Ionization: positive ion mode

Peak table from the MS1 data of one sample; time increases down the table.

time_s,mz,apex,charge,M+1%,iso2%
1008,503.424,1.7e2,-,-,-
1008,587.510,1.6e2,-,-,-
1008,610.627,1.4e2,-,-,-
1008,685.573,1.2e2,-,-,-
1008,462.400,1.0e2,-,-,-
1008,514.430,9.7e1,-,-,-
1008,681.577,8.6e1,-,-,-
1008,638.554,7.5e1,-,-,-
1008,832.643,6.2e1,-,-,-
1008,528.550,5.4e1,-,-,-
1008,598.634,4.8e1,-,-,-
1008,533.482,1.6e2,-,-,-
1008,559.482,1.6e2,-,-,-
1008,512.415,1.6e2,-,-,-
1008,654.578,1.5e2,-,-,-
1008,517.445,1.5e2,-,-,-
1008,452.412,1.4e2,-,-,-
1008,595.596,1.3e2,-,-,-
1008,476.419,1.3e2,-,-,-
1008,525.519,1.2e2,-,-,-
1008,665.637,1.1e2,-,-,-
1008,742.627,1.1e2,-,-,-
1008,683.568,1.0e2,-,-,-
1008,525.433,1.0e2,-,-,-
1008,425.383,1.0e2,-,-,-
1008,851.247,9.9e1,1,80,-
1008,500.420,8.6e1,-,-,-
1008,788.619,8.5e1,-,-,-
1008,704.539,8.5e1,-,-,-
1008,663.487,7.5e1,-,-,-
1008,706.720,7.3e1,-,-,-
1008,313.241,5.7e1,-,-,-
1008,431.336,4.9e1,-,-,-
1009,698.609,1.7e2,-,-,-
1009,567.560,1.5e2,-,-,-
1009,626.555,1.4e2,-,-,-
1009,678.681,1.3e2,-,-,-
1009,746.572,1.1e2,-,-,-
1009,744.584,9.0e1,-,-,-
1009,426.404,7.0e1,-,-,-
1009,417.323,6.5e1,-,-,-
1009,653.674,5.9e1,-,-,-
1009,527.547,5.5e1,-,-,-
1009,732.731,5.4e1,-,-,-
1009,406.333,5.1e1,-,-,-
1009,804.626,4.8e1,-,-,-
1009,499.512,4.0e1,-,-,-
1009,561.509,1.6e2,-,-,-
1009,728.596,1.1e2,-,-,-
1009,583.595,1.0e2,-,-,-
1009,371.307,9.8e1,-,-,-
1009,740.645,9.3e1,-,-,-
1009,553.451,7.8e1,-,-,-
1009,716.685,7.1e1,-,-,-
1009,511.400,7.1e1,-,-,-
1010,571.476,1.6e2,-,-,-
1010,621.608,1.6e2,-,-,-
1010,547.492,1.5e2,-,-,-
1010,533.473,1.5e2,-,-,-
1010,504.445,1.5e2,-,-,-
1010,586.528,1.4e2,-,-,-
1010,629.546,1.4e2,-,-,-
1010,583.487,1.3e2,-,-,-
1010,481.447,1.3e2,-,-,-
1010,690.667,1.2e2,-,-,-
1010,623.629,1.1e2,-,-,-
1010,540.445,1.0e2,-,-,-
1010,457.364,7.2e1,-,-,-
1010,694.726,4.9e1,-,-,-
1010,770.602,4.7e1,-,-,-
1010,640.556,1.5e2,-,-,-
1010,466.432,1.5e2,-,-,-
1010,619.590,1.4e2,-,-,-
1010,668.606,1.3e2,-,-,-
1010,613.527,1.3e2,-,-,-
1010,569.471,1.3e2,-,-,-
1010,555.459,1.2e2,-,-,-
1010,671.578,1.2e2,-,-,-
1010,488.416,1.0e2,-,-,-
1010,597.610,9.7e1,-,-,-
1010,660.508,9.5e1,-,-,-
1010,403.310,8.5e1,-,-,-
1010,497.385,8.0e1,-,-,-
1010,541.138,7.5e1,-,-,-
1010,368.319,5.9e1,-,-,-
1010,519.147,5.6e1,-,-,-
1010,772.609,5.4e1,-,-,-
1011,581.573,1.6e2,-,-,-
1011,507.459,1.5e2,-,-,-
1011,519.459,1.5e2,-,-,-
1011,515.432,1.2e2,-,-,-
1011,711.609,9.0e1,-,-,-
1011,651.654,8.8e1,-,-,-
1011,443.345,8.5e1,-,-,-
1011,541.548,7.7e1,-,-,-
1011,444.353,6.7e1,-,-,-
1011,722.623,6.2e1,-,-,-
1011,717.561,5.9e1,-,-,-
1011,751.515,5.0e1,-,-,-
1011,470.369,4.3e1,-,-,-
1011,596.511,1.2e2,-,-,-
1011,597.498,1.0e2,-,-,-
1011,555.564,9.3e1,-,-,-
1011,747.583,5.7e1,-,-,-
1012,635.618,1.6e2,-,-,-
1012,657.562,1.4e2,-,-,-
1012,527.434,1.3e2,-,-,-
1012,498.503,1.3e2,-,-,-
1012,714.637,1.2e2,-,-,-
1012,688.533,6.7e1,-,-,-
1012,556.590,5.9e1,-,-,-
1012,733.547,4.9e1,-,-,-
1012,732.719,4.8e1,-,-,-
1012,445.328,1.4e2,-,-,-
1012,696.620,1.3e2,-,-,-
1012,397.342,8.0e1,-,-,-
1012,665.672,7.6e1,-,-,-
1012,377.305,7.3e1,-,-,-
1012,747.566,6.8e1,-,-,-
1013,557.466,1.6e2,-,-,-
1013,598.526,1.5e2,-,-,-
1013,703.555,1.2e2,-,-,-
1013,425.375,9.7e1,-,-,-
1013,718.712,7.9e1,-,-,-
1013,402.304,5.8e1,-,-,-
1013,514.537,5.0e1,-,-,-
1013,596.498,1.2e2,-,-,-
1013,502.436,1.1e2,-,-,-
1013,611.192,8.1e1,-,-,-
1013,667.553,7.2e1,-,-,-
1013,472.384,7.0e1,-,-,-
1013,667.700,4.3e1,-,-,-
1014,455.397,1.5e2,-,-,-
1014,676.666,1.5e2,-,-,-
1014,553.541,1.4e2,-,-,-
1014,467.422,1.3e2,-,-,-
1014,433.357,8.3e1,-,-,-
1014,273.173,8.2e1,-,-,-
1014,730.721,5.6e1,-,-,-
1014,416.317,4.0e1,-,-,-
1014,936.752,3.9e1,-,-,-
1014,670.600,1.6e2,-,-,-
1014,401.290,1.5e2,-,-,-
1014,543.451,1.4e2,-,-,-
1014,424.376,1.3e2,-,-,-
1014,625.537,1.2e2,-,-,-
1014,473.380,1.2e2,-,-,-
1014,624.545,1.1e2,-,-,-
1014,663.469,7.8e1,-,-,-
1014,367.315,7.2e1,-,-,-
1014,446.356,6.9e1,-,-,-
1014,541.559,6.4e1,-,-,-
1014,707.708,5.3e1,-,-,-
1015,513.422,1.4e2,-,-,-
1015,674.636,1.4e2,-,-,-
1015,449.388,1.3e2,-,-,-
1015,741.650,7.0e1,-,-,-
1015,313.242,4.8e1,-,-,-
1015,412.392,4.4e1,-,-,-
1015,416.327,4.3e1,-,-,-
1015,384.356,4.0e1,-,-,-
1015,589.534,1.6e2,-,-,-
1015,626.560,1.5e2,-,-,-
1015,493.447,1.4e2,-,-,-
1015,525.508,1.4e2,-,-,-
1015,394.342,9.3e1,-,-,-
1015,369.322,8.1e1,-,-,-
1015,368.313,6.2e1,-,-,-
1015,349.295,4.3e1,-,-,-
1015,413.384,4.0e1,-,-,-
1016,607.596,1.6e2,-,-,-
1016,758.222,1.6e2,1,74,-
1016,497.481,1.0e2,-,-,-
1016,631.599,9.2e1,-,-,-
1016,625.649,6.2e1,-,-,-
1016,434.382,6.0e1,-,-,-
1016,789.476,1.1e2,-,-,-
1016,703.543,1.0e2,-,-,-
1016,567.463,9.6e1,-,-,-
1016,686.536,5.9e1,-,-,-
1016,720.717,5.7e1,-,-,-
1017,564.468,1.5e2,-,-,-
1017,595.517,1.4e2,-,-,-
1017,647.610,1.4e2,-,-,-
1017,702.543,1.3e2,-,-,-
1017,629.550,1.3e2,-,-,-
1017,460.383,1.1e2,-,-,-
1017,778.551,9.8e1,-,-,-
1017,617.475,9.0e1,-,-,-
1017,597.618,8.6e1,-,-,-
1017,427.393,6.9e1,-,-,-
1017,761.226,6.8e1,-,-,-
1017,428.418,4.8e1,-,-,-
1017,658.622,1.3e2,-,-,-
1017,647.619,1.2e2,-,-,-
1017,594.504,1.1e2,-,-,-
1018,674.650,1.6e2,-,-,-
1018,712.629,1.5e2,-,-,-
1018,481.439,1.4e2,-,-,-
1018,483.452,1.1e2,-,-,-
